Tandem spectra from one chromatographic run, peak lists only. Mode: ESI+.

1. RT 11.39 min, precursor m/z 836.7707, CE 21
<pre>
778.3627(0.367)
687.9268(0.447)
653.5458(0.500)
430.9139(1.000)
403.1575(0.365)
184.0730(0.455)
158.9641(0.996)
143.8216(0.371)
125.8490(0.328)
102.1279(0.353)
89.9437(0.334)
</pre>

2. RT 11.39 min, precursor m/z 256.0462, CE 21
<pre>
256.0460(1.000)
194.0092(0.625)
125.1074(0.096)
88.0757(0.071)
</pre>

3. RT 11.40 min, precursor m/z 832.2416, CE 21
<pre>
832.2390(1.000)
561.4898(0.111)
415.0385(0.059)
359.0278(0.121)
355.0698(0.605)
344.9760(0.071)
341.0176(0.077)
299.0621(0.222)
283.9437(0.062)
281.0519(0.084)
239.0947(0.078)
220.9004(0.059)
203.0852(0.298)
198.0201(0.070)
184.0736(0.073)
149.0448(0.084)
</pre>

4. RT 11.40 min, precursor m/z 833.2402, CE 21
<pre>
833.2407(1.000)
745.4751(0.118)
744.5353(0.089)
696.8429(0.085)
561.4855(0.080)
508.5234(0.084)
494.5505(0.087)
356.0712(0.278)
355.0691(0.425)
299.0620(0.159)
282.7782(0.075)
250.7151(0.091)
233.2449(0.080)
221.0846(0.087)
170.1908(0.163)
158.9646(0.085)
149.0449(0.076)
</pre>

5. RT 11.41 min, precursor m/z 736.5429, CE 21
<pre>
736.5424(1.000)
663.4542(0.161)
659.4504(0.033)
607.3881(0.093)
583.2360(0.032)
551.3269(0.104)
401.3707(0.030)
270.7387(0.030)
140.1672(0.027)
110.1111(0.032)
</pre>

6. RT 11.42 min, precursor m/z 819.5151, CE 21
<pre>
549.4880(1.000)
491.2687(0.592)
480.9528(0.565)
251.1674(0.606)
244.0745(0.609)
225.1107(0.598)
203.8033(0.657)
170.1864(0.639)
156.1747(0.772)
</pre>

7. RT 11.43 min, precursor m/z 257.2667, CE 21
<pre>
257.2669(1.000)
196.0051(0.014)
195.0130(0.023)
99.1030(0.008)
51.9758(0.008)
</pre>

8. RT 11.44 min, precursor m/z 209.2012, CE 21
<pre>
209.2010(1.000)
167.0341(0.010)
149.0232(0.045)
</pre>

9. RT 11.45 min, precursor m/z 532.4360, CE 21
<pre>
494.7567(0.271)
404.7532(0.291)
316.6797(0.265)
239.9128(0.293)
157.8112(0.289)
142.1227(1.000)
97.8743(0.245)
89.1097(0.305)
64.9773(0.344)
</pre>

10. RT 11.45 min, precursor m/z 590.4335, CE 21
<pre>
590.4316(0.514)
452.3904(0.220)
376.3875(0.210)
283.3165(0.238)
263.2185(0.191)
109.0549(0.187)
102.1276(1.000)
87.9693(0.190)
</pre>

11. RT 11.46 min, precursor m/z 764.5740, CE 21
<pre>
764.5739(0.378)
663.4546(0.013)
607.3877(0.017)
102.1276(1.000)
</pre>

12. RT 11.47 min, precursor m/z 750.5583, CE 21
<pre>
750.5583(0.557)
663.4528(0.018)
607.3914(0.018)
88.1120(1.000)
</pre>

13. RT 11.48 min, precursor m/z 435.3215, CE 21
<pre>
435.3243(1.000)
224.2653(0.310)
218.2282(0.282)
164.0910(0.292)
160.8739(0.328)
112.1180(0.274)
</pre>

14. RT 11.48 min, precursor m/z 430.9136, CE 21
<pre>
430.9145(0.188)
342.0224(0.029)
163.0366(0.032)
158.9641(1.000)
69.0894(0.028)
64.9775(0.143)
60.0809(0.094)
</pre>

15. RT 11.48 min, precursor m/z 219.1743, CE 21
<pre>
219.1743(1.000)
205.0494(0.022)
177.0899(0.024)
160.2104(0.020)
145.8155(0.022)
139.9552(0.019)
118.0264(0.018)
113.0907(0.021)
101.1309(0.019)
70.0428(0.023)
57.9608(0.021)
</pre>

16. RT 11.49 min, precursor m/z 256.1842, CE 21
<pre>
256.1841(1.000)
194.0094(0.055)
125.1074(0.007)
88.0757(0.009)
</pre>

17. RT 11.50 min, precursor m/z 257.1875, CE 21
<pre>
257.1875(1.000)
254.9784(0.012)
215.9015(0.010)
195.0124(0.043)
128.8435(0.011)
</pre>

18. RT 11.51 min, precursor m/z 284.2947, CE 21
<pre>
284.2946(1.000)
202.0897(0.006)
</pre>

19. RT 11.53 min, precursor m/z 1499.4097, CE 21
<pre>
1499.4146(0.134)
431.0868(0.148)
430.0906(0.233)
429.0876(0.453)
416.0356(0.133)
415.0363(0.245)
360.0277(0.169)
359.0283(0.393)
357.0678(0.193)
356.0697(0.396)
355.0700(1.000)
341.0172(0.268)
300.0616(0.164)
299.0617(0.666)
285.0093(0.193)
282.0531(0.150)
281.0511(0.482)
240.0948(0.140)
239.0947(0.486)
225.0431(0.600)
222.0853(0.193)
221.0843(0.974)
</pre>

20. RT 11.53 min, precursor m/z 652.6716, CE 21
<pre>
652.6718(0.382)
625.0473(0.064)
556.2457(0.075)
363.7922(0.074)
161.8588(0.066)
132.9429(0.072)
116.0286(0.081)
88.1120(1.000)
</pre>

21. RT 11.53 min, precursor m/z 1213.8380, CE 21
<pre>
1213.8370(0.919)
1196.0121(0.137)
836.8703(0.158)
642.4294(0.152)
515.1209(0.146)
491.6734(0.139)
490.0522(0.145)
464.2827(0.161)
445.1215(0.176)
430.0901(0.160)
429.0889(0.331)
372.1030(0.219)
371.1013(0.610)
363.4192(0.133)
359.0273(0.260)
357.0691(0.329)
356.0706(0.493)
355.0701(1.000)
341.0170(0.170)
285.0089(0.247)
281.0519(0.173)
240.9329(0.144)
</pre>

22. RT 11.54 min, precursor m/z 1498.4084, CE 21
<pre>
1498.4091(1.000)
1481.3779(0.023)
503.1083(0.044)
489.0539(0.016)
475.0012(0.017)
429.0886(0.150)
415.0370(0.066)
400.9838(0.020)
369.1225(0.020)
359.0282(0.103)
355.0698(0.295)
344.9767(0.023)
341.0184(0.069)
299.0613(0.162)
295.1027(0.055)
285.0093(0.037)
281.0507(0.094)
239.0947(0.112)
225.0427(0.150)
222.0852(0.013)
221.0844(0.207)
167.0553(0.013)
</pre>

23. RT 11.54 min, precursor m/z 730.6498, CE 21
<pre>
678.3051(0.455)
633.8439(0.477)
540.3569(0.461)
475.2739(0.451)
398.9926(0.505)
395.9880(0.586)
263.2083(0.538)
184.0736(1.000)
</pre>

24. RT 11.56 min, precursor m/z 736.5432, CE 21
<pre>
736.5428(1.000)
663.4532(0.139)
607.3896(0.096)
551.3284(0.062)
495.2680(0.044)
322.2191(0.025)
255.0412(0.027)
244.8697(0.026)
243.0688(0.027)
231.8887(0.027)
106.1280(0.024)
78.9734(0.028)
</pre>

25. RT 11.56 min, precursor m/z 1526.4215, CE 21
<pre>
1505.9911(0.857)
1424.9597(0.889)
1329.3671(0.900)
1074.8558(1.000)
780.8064(0.789)
645.3900(0.923)
570.7935(0.791)
299.5001(0.872)
</pre>

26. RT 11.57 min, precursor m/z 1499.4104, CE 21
<pre>
431.0880(0.556)
429.0875(0.575)
357.0676(0.851)
356.0689(0.596)
355.0697(0.947)
336.2934(0.433)
300.0611(0.463)
299.0610(0.705)
282.0503(0.470)
281.0519(0.693)
239.0949(0.502)
225.0427(0.865)
221.0845(1.000)
203.8450(0.428)
</pre>

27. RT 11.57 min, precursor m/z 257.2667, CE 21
<pre>
257.2669(1.000)
203.0855(0.043)
195.0127(0.032)
194.0094(0.010)
174.1316(0.008)
98.0181(0.008)
</pre>

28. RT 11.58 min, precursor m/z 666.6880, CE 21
<pre>
666.6873(0.192)
639.8698(0.058)
565.5662(0.197)
540.8431(0.055)
498.2779(0.069)
408.7409(0.049)
382.9465(0.053)
359.8102(0.053)
350.7700(0.048)
337.6939(0.049)
299.3040(0.068)
298.9131(0.064)
152.9062(0.050)
111.0582(0.053)
102.1277(1.000)
82.8849(0.051)
</pre>

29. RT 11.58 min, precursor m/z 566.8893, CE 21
<pre>
438.3863(0.358)
430.9142(0.545)
328.3400(0.786)
311.3147(0.632)
310.3302(0.789)
310.3100(0.691)
300.3095(0.873)
283.2824(0.662)
282.2793(0.748)
161.0879(0.315)
158.9641(1.000)
128.1202(0.316)
</pre>

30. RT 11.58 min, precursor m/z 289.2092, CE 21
<pre>
230.9473(0.141)
90.9767(0.128)
88.1119(1.000)
86.9621(0.130)
</pre>

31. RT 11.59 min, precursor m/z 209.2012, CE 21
<pre>
209.2011(1.000)
167.0340(0.009)
149.0233(0.042)
</pre>

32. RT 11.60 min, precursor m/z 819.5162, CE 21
<pre>
768.7376(0.582)
544.6147(0.581)
463.8016(0.662)
346.3160(0.583)
287.7223(0.595)
283.9193(0.655)
275.0941(0.554)
251.0548(0.698)
195.7828(0.557)
156.1750(1.000)
156.1382(0.556)
151.8806(0.540)
</pre>

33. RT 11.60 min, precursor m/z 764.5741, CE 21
<pre>
764.5737(0.363)
663.4547(0.011)
607.3932(0.012)
102.1276(1.000)
</pre>

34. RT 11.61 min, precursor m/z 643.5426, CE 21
<pre>
643.5418(1.000)
275.1984(0.135)
202.0654(0.017)
186.0685(0.011)
155.1963(0.011)
</pre>

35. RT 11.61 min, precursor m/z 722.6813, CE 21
<pre>
664.4580(0.140)
663.4528(1.000)
608.3919(0.146)
607.3919(0.910)
552.3307(0.120)
551.3268(0.765)
495.2664(0.310)
469.4023(0.075)
135.1032(0.076)
130.9821(0.081)
124.9880(0.082)
107.1222(0.082)
102.1277(0.677)
</pre>

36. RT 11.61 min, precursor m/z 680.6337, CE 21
<pre>
548.5793(0.236)
158.9641(0.326)
113.1459(0.238)
92.8569(0.230)
88.1122(1.000)
77.0239(0.230)
</pre>

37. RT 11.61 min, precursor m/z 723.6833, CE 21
<pre>
664.4546(1.000)
608.3918(0.719)
607.3918(0.135)
552.3317(0.339)
517.0469(0.131)
496.2681(0.169)
495.2623(0.173)
451.0881(0.121)
370.1933(0.130)
283.9590(0.155)
102.1279(0.547)
</pre>

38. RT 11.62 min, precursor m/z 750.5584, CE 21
<pre>
750.5585(0.596)
663.4550(0.012)
607.3925(0.016)
551.3303(0.011)
88.1120(1.000)
</pre>

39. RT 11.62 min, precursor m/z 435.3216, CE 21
<pre>
435.3257(1.000)
157.0146(0.289)
116.8725(0.293)
68.8947(0.280)
</pre>

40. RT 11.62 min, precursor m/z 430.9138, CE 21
<pre>
430.9139(0.138)
311.9930(0.031)
311.2953(0.046)
158.9640(1.000)
98.9842(0.054)
64.9775(0.101)
60.0808(0.071)
</pre>

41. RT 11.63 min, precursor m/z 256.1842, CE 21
<pre>
256.1841(1.000)
194.0092(0.053)
125.1073(0.007)
88.0757(0.008)
</pre>

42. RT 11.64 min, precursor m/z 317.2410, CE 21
<pre>
235.9610(0.097)
203.0857(0.584)
180.0518(0.098)
102.1276(1.000)
71.0685(0.101)
64.0009(0.096)
62.0864(0.117)
57.9150(0.095)
</pre>

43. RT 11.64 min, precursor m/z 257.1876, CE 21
<pre>
257.1875(1.000)
195.0125(0.036)
136.8372(0.014)
89.9053(0.011)
88.0759(0.014)
86.1135(0.011)
</pre>

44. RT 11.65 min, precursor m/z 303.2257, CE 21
<pre>
295.1429(0.088)
291.3150(0.092)
120.1566(0.093)
102.1276(1.000)
71.9939(0.083)
</pre>

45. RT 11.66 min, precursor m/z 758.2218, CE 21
<pre>
758.2219(1.000)
756.1416(0.034)
503.1083(0.104)
498.7865(0.031)
467.9191(0.030)
429.0880(0.155)
415.0361(0.084)
359.0288(0.113)
355.0696(0.139)
341.0185(0.067)
299.0616(0.320)
281.0518(0.143)
225.0420(0.037)
221.0844(0.073)
205.1234(0.026)
184.0732(0.168)
149.0447(0.052)
</pre>

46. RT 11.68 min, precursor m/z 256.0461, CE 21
<pre>
256.0459(1.000)
194.0092(0.642)
125.1072(0.074)
88.0757(0.079)
</pre>

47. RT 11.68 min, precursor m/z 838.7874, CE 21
<pre>
838.7852(1.000)
486.2667(0.028)
430.9144(0.035)
353.2355(0.024)
328.3622(0.026)
320.8861(0.023)
317.2494(0.024)
301.8771(0.023)
263.9584(0.026)
158.9638(0.072)
</pre>

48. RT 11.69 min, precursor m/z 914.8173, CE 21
<pre>
914.8201(1.000)
910.0956(0.069)
882.6852(0.069)
356.8859(0.057)
169.1627(0.056)
105.8607(0.063)
</pre>

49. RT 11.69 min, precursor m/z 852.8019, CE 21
<pre>
852.8026(1.000)
598.6885(0.057)
547.3918(0.063)
224.7643(0.051)
151.9863(0.049)
</pre>

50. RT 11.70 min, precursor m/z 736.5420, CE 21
<pre>
736.5439(1.000)
663.4542(0.096)
616.4230(0.023)
607.3908(0.105)
551.3278(0.082)
535.7571(0.023)
495.2650(0.036)
316.9546(0.021)
246.9035(0.024)
109.9899(0.020)
103.9552(0.023)
88.1120(0.033)
80.0062(0.022)
</pre>

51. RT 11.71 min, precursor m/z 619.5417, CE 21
<pre>
619.5421(1.000)
414.0262(0.013)
369.3523(0.023)
337.9106(0.012)
313.1560(0.014)
303.9183(0.011)
301.1298(0.012)
256.9391(0.013)
251.1978(0.104)
227.2520(0.013)
170.0673(0.013)
</pre>

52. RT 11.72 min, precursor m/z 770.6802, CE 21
<pre>
770.6772(1.000)
645.8851(0.095)
494.4668(0.083)
413.2642(0.089)
407.8954(0.087)
305.0604(0.077)
</pre>

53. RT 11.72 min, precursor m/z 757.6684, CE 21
<pre>
757.6683(1.000)
503.1074(0.269)
478.8065(0.093)
461.3125(0.112)
429.0888(0.219)
415.0363(0.251)
359.0284(0.298)
355.0698(0.375)
341.0197(0.136)
302.0619(0.103)
299.0620(0.653)
295.1025(0.126)
281.0510(0.373)
259.2817(0.092)
239.0949(0.199)
221.0841(0.176)
149.0448(0.156)
</pre>

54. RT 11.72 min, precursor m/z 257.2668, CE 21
<pre>
257.2668(1.000)
196.0053(0.016)
195.0117(0.013)
</pre>

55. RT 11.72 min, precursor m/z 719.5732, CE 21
<pre>
719.5732(1.000)
351.2295(0.152)
</pre>

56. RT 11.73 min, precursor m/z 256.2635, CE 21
<pre>
256.2632(1.000)
194.0092(0.049)
</pre>

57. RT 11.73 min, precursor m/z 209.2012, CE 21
<pre>
209.2010(1.000)
167.0338(0.006)
149.0233(0.040)
</pre>

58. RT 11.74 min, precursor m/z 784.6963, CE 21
<pre>
784.6963(0.169)
624.8987(0.030)
569.8282(0.026)
497.0823(0.026)
217.9949(0.030)
207.9986(0.038)
203.0856(0.159)
184.0735(0.057)
159.1611(0.025)
132.0917(0.026)
111.0419(0.027)
88.1120(1.000)
</pre>

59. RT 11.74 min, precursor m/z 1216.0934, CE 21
<pre>
827.7120(0.128)
735.7006(0.074)
620.5454(1.000)
619.5423(0.879)
535.5553(0.058)
366.0016(0.069)
251.1984(0.169)
168.1610(0.070)
</pre>

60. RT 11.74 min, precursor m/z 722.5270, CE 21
<pre>
722.5230(1.000)
664.4518(0.036)
663.4545(0.351)
614.3136(0.022)
607.3914(0.301)
607.3378(0.028)
579.4062(0.028)
551.3294(0.224)
495.2658(0.113)
389.0472(0.023)
158.9643(0.034)
</pre>

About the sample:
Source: Homo sapiens; human cytomegalovirus
Acquired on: Thermo Orbitrap Exploris 240
Preparation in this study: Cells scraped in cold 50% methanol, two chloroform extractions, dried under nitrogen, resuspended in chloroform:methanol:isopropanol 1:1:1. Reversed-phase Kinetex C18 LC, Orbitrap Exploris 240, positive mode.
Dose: 100 ug/mL
Time: 72 hours post infection
Strain: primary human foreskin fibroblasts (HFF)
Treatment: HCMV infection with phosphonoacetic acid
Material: cultured primary fibroblast cells
Method: positive mode, reversed phase C18
Project: Measuring PC lipids in HCMV infected fibroblasts treated with phosphonoacetic acid (PAA).
